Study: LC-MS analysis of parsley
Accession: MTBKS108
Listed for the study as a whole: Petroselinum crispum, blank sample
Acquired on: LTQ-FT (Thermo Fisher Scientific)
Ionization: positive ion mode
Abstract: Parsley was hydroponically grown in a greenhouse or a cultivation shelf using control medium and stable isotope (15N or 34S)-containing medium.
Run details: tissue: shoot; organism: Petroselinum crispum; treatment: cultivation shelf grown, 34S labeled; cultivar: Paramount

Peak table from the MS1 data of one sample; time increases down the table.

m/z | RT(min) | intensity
468.7217 | 10.85 | 9.6e4
810.5237 | 10.85 | 5.9e4
534.7117 | 10.85 | 4.0e4
450.7499 | 10.85 | 3.6e4
518.7376 | 10.85 | 3.4e4
434.7760 | 10.85 | 3.0e4
894.4868 | 10.85 | 1.8e4
726.5614 | 10.89 | 1.1e5
384.7598 | 10.89 | 9.5e4
710.5882 | 10.89 | 2.3e4
350.8142 | 10.89 | 2.2e4
694.6144 | 10.89 | 2.0e4
214.8385 | 10.93 | 1.3e5
644.5979 | 10.93 | 6.2e4
300.7983 | 10.93 | 6.0e4
542.6642 | 10.93 | 4.7e4
526.6901 | 10.93 | 3.6e4
458.7022 | 10.93 | 3.5e4
626.6257 | 10.93 | 3.3e4
818.4760 | 10.93 | 2.3e4
429.2415 | 10.93 | 2.2e4
556.6424 | 10.93 | 1.9e4
614.5941 | 10.93 | 1.8e4
472.6803 | 10.93 | 1.7e4
386.7382 | 10.93 | 1.6e4
652.5504 | 10.93 | 1.6e4
476.6741 | 10.96 | 9.5e4
612.5960 | 10.96 | 7.5e4
390.7142 | 10.96 | 6.8e4
438.7182 | 10.96 | 5.4e4
352.7581 | 10.96 | 5.2e4
650.5521 | 10.96 | 4.3e4
610.6518 | 10.96 | 3.4e4
528.6342 | 10.96 | 3.2e4
442.7282 | 10.96 | 2.6e4
734.5145 | 10.96 | 1.9e4
216.8367 | 10.96 | 1.8e4
366.7881 | 11.00 | 2.4e4
802.5707 | 11.04 | 6.6e4
720.6076 | 11.04 | 6.4e4
804.5693 | 11.04 | 3.8e4
886.5348 | 11.04 | 3.4e4
888.5335 | 11.04 | 2.3e4
770.6244 | 11.04 | 1.7e4
786.5976 | 11.04 | 1.6e4
410.9869 | 11.11 | 3.7e4
494.9486 | 11.11 | 2.4e4
578.9105 | 11.11 | 1.9e4
662.8730 | 11.11 | 1.5e4
526.7592 | 11.15 | 1.2e5
426.8236 | 11.15 | 8.6e4
594.7471 | 11.15 | 8.3e4
678.7091 | 11.15 | 8.0e4
442.7974 | 11.15 | 7.6e4
694.6834 | 11.15 | 6.4e4
358.8356 | 11.15 | 5.5e4
336.9496 | 11.15 | 5.2e4
542.8292 | 11.15 | 5.1e4
762.6708 | 11.15 | 5.0e4
504.8735 | 11.15 | 4.6e4
420.9115 | 11.15 | 4.5e4
778.6451 | 11.15 | 3.7e4
846.6338 | 11.15 | 3.7e4
710.7531 | 11.15 | 3.1e4
626.7911 | 11.15 | 2.7e4
543.7367 | 11.15 | 2.7e4
862.6083 | 11.15 | 2.5e4
794.7152 | 11.15 | 2.0e4
444.7957 | 11.15 | 1.8e4
878.6787 | 11.15 | 1.8e4
662.7357 | 11.15 | 1.6e4
510.7853 | 11.18 | 1.4e5
610.7208 | 11.18 | 9.3e4
878.5815 | 11.18 | 9.0e4
274.8739 | 11.18 | 4.4e4
962.5450 | 11.18 | 3.6e4
596.7455 | 11.18 | 3.2e4
964.5423 | 11.18 | 3.1e4
680.7072 | 11.18 | 2.9e4
798.6164 | 11.18 | 1.7e4
930.5971 | 11.18 | 1.7e4
616.6873 | 11.25 | 3.0e4
700.6494 | 11.28 | 2.9e4
770.5929 | 11.28 | 2.9e4
768.6376 | 11.28 | 2.4e4
448.7634 | 11.28 | 2.2e4
690.6416 | 11.28 | 2.1e4
466.7355 | 11.32 | 1.2e5
382.7735 | 11.32 | 1.1e5
296.8138 | 11.32 | 1.0e5
258.8579 | 11.32 | 8.6e4
394.7911 | 11.32 | 7.5e4
768.5949 | 11.32 | 6.8e4
686.6305 | 11.32 | 6.3e4
600.6710 | 11.32 | 6.1e4
646.6761 | 11.32 | 5.4e4
596.7032 | 11.32 | 4.9e4
518.7072 | 11.32 | 4.8e4
344.8177 | 11.32 | 4.7e4
212.8522 | 11.32 | 4.6e4
806.5509 | 11.32 | 4.5e4
516.7511 | 11.32 | 4.4e4
310.8294 | 11.32 | 3.9e4
808.5494 | 11.32 | 3.6e4
432.7894 | 11.32 | 3.3e4
890.5132 | 11.32 | 3.1e4
736.6052 | 11.32 | 3.1e4
532.7253 | 11.32 | 2.8e4
892.5130 | 11.32 | 2.8e4
434.7454 | 11.32 | 2.8e4
648.6749 | 11.32 | 2.4e4
680.6650 | 11.32 | 2.4e4
722.5886 | 11.32 | 2.0e4
298.8120 | 11.32 | 2.0e4
602.6688 | 11.32 | 1.9e4
790.5776 | 11.32 | 1.8e4
348.7856 | 11.32 | 1.7e4
394.8334 | 11.32 | 1.5e4
800.5847 | 11.36 | 1.2e5
802.5826 | 11.36 | 6.9e4
678.6669 | 11.36 | 5.6e4
884.5473 | 11.36 | 5.0e4
600.7131 | 11.36 | 4.0e4
684.6751 | 11.36 | 3.3e4
968.5114 | 11.36 | 2.6e4
970.5079 | 11.36 | 2.5e4
686.6732 | 11.36 | 1.8e4
852.5998 | 11.36 | 1.7e4
720.6188 | 11.36 | 1.7e4
630.6780 | 11.39 | 1.9e4
1052.4731 | 11.39 | 1.7e4
581.5559 | 11.39 | 1.7e4
629.6784 | 11.39 | 1.5e4
528.7577 | 11.43 | 2.9e4
862.6085 | 11.43 | 2.0e4
526.7595 | 11.46 | 9.5e4
694.6836 | 11.46 | 6.2e4
696.6823 | 11.46 | 2.8e4
532.7047 | 11.49 | 8.1e4
610.7212 | 11.49 | 7.6e4
534.7025 | 11.49 | 6.2e4
448.7429 | 11.49 | 5.3e4
616.6671 | 11.49 | 5.1e4
618.6644 | 11.49 | 4.4e4
702.6266 | 11.49 | 3.7e4
700.6292 | 11.49 | 3.7e4
450.7405 | 11.49 | 3.2e4
364.7810 | 11.49 | 2.9e4
784.5914 | 11.49 | 2.7e4
786.5889 | 11.49 | 2.7e4
280.8192 | 11.49 | 2.7e4
870.5521 | 11.49 | 2.1e4
868.5539 | 11.49 | 1.8e4
344.8601 | 11.49 | 1.7e4
954.5147 | 11.49 | 1.5e4
342.8618 | 11.52 | 8.8e4
462.7679 | 11.52 | 7.1e4
680.7075 | 11.52 | 6.5e4
596.7455 | 11.52 | 6.3e4
846.6337 | 11.52 | 6.3e4
258.9002 | 11.52 | 3.9e4
669.6757 | 11.52 | 3.8e4
930.5961 | 11.52 | 3.7e4
778.6450 | 11.52 | 3.4e4
378.8061 | 11.52 | 3.3e4
932.5945 | 11.52 | 3.0e4
753.6385 | 11.52 | 2.9e4
752.6398 | 11.52 | 2.3e4
864.6070 | 11.52 | 2.1e4
838.6017 | 11.52 | 1.9e4
613.8706 | 11.52 | 1.9e4
653.7017 | 11.52 | 1.8e4
581.5635 | 11.52 | 1.8e4
836.6033 | 11.52 | 1.7e4
552.4864 | 11.52 | 1.7e4
690.5995 | 11.52 | 1.6e4
526.1768 | 11.52 | 1.6e4
649.9776 | 11.52 | 1.6e4
962.5439 | 11.55 | 1.2e5
762.6711 | 11.55 | 9.4e4
630.6915 | 11.55 | 7.7e4
714.6536 | 11.55 | 7.2e4
798.6166 | 11.55 | 5.5e4
208.8845 | 11.55 | 4.8e4
882.5786 | 11.55 | 4.4e4
1048.5060 | 11.55 | 3.7e4
668.6766 | 11.55 | 3.4e4
966.5420 | 11.55 | 2.7e4
1046.5081 | 11.55 | 2.6e4
754.6376 | 11.55 | 2.5e4
294.8443 | 11.55 | 2.4e4
837.6006 | 11.55 | 2.2e4
584.7140 | 11.55 | 2.1e4
695.6831 | 11.55 | 2.1e4
585.7139 | 11.55 | 1.9e4
1014.5615 | 11.55 | 1.8e4
1016.5589 | 11.55 | 1.8e4
962.2377 | 11.55 | 1.6e4
544.7164 | 11.55 | 1.5e4
290.8517 | 11.55 | 1.5e4
